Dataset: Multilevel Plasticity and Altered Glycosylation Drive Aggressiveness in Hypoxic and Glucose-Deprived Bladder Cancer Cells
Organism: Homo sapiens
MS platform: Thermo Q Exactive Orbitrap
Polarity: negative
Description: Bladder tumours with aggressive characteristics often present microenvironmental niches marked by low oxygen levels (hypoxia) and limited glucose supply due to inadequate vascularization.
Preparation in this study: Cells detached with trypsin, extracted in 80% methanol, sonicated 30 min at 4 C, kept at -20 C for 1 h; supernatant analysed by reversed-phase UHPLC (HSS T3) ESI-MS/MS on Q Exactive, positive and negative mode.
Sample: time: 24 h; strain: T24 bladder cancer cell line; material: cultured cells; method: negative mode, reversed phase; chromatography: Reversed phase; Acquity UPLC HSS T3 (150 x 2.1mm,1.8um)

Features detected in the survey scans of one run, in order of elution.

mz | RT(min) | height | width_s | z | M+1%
174.970 | 2.12 | 1.3e5 | 8 | - | -
281.856 | 2.12 | 8.3e4 | 79 | - | -
263.877 | 2.12 | 6.4e4 | 18 | - | -
226.914 | 2.12 | 6.1e4 | 22 | - | -
263.890 | 2.12 | 5.8e4 | 13 | - | -
252.830 | 2.12 | 5.5e4 | 7 | - | -
340.120 | 2.15 | 5.7e5 | 4 | - | -
153.022 | 2.15 | 2.6e5 | 7 | - | -
161.925 | 2.15 | 1.5e5 | 276 | - | -
190.944 | 2.15 | 8.4e4 | 22 | - | -
312.895 | 2.15 | 8.0e4 | 24 | - | -
146.948 | 2.15 | 7.7e4 | 25 | - | -
244.914 | 2.15 | 7.2e4 | 54 | - | -
156.030 | 2.15 | 6.6e4 | 30 | - | -
152.035 | 2.15 | 6.4e4 | 44 | - | -
281.864 | 2.17 | 9.7e4 | 41 | - | -
311.844 | 2.17 | 6.9e4 | 8 | - | -
166.932 | 2.17 | 6.6e4 | 8 | - | -
190.054 | 2.19 | 6.2e5 | 4 | - | -
172.098 | 2.19 | 2.3e5 | 5 | - | -
306.860 | 2.19 | 1.2e5 | 201 | - | -
310.866 | 2.19 | 6.6e4 | 16 | - | -
203.845 | 2.19 | 6.1e4 | 9 | - | -
214.891 | 2.21 | 1.4e5 | 18 | - | -
343.834 | 2.21 | 1.1e5 | 93 | - | -
394.831 | 2.21 | 8.8e4 | 34 | - | -
123.008 | 2.21 | 7.3e4 | 34 | - | -
208.098 | 2.21 | 7.0e4 | 18 | - | -
299.825 | 2.21 | 6.7e4 | 16 | - | -
101.924 | 2.21 | 6.1e4 | 28 | - | -
308.771 | 2.21 | 5.9e4 | 9 | - | -
163.872 | 2.21 | 5.7e4 | 11 | - | -
307.857 | 2.23 | 5.3e5 | 158 | - | -
128.959 | 2.23 | 5.8e4 | 17 | - | -
268.875 | 2.23 | 5.6e4 | 14 | - | -
274.876 | 2.26 | 9.5e4 | 45 | - | -
265.890 | 2.26 | 7.5e4 | 28 | - | -
201.077 | 2.28 | 1.1e5 | 22 | - | -
144.909 | 2.28 | 7.0e4 | 39 | - | -
187.854 | 2.28 | 6.4e4 | 10 | - | -
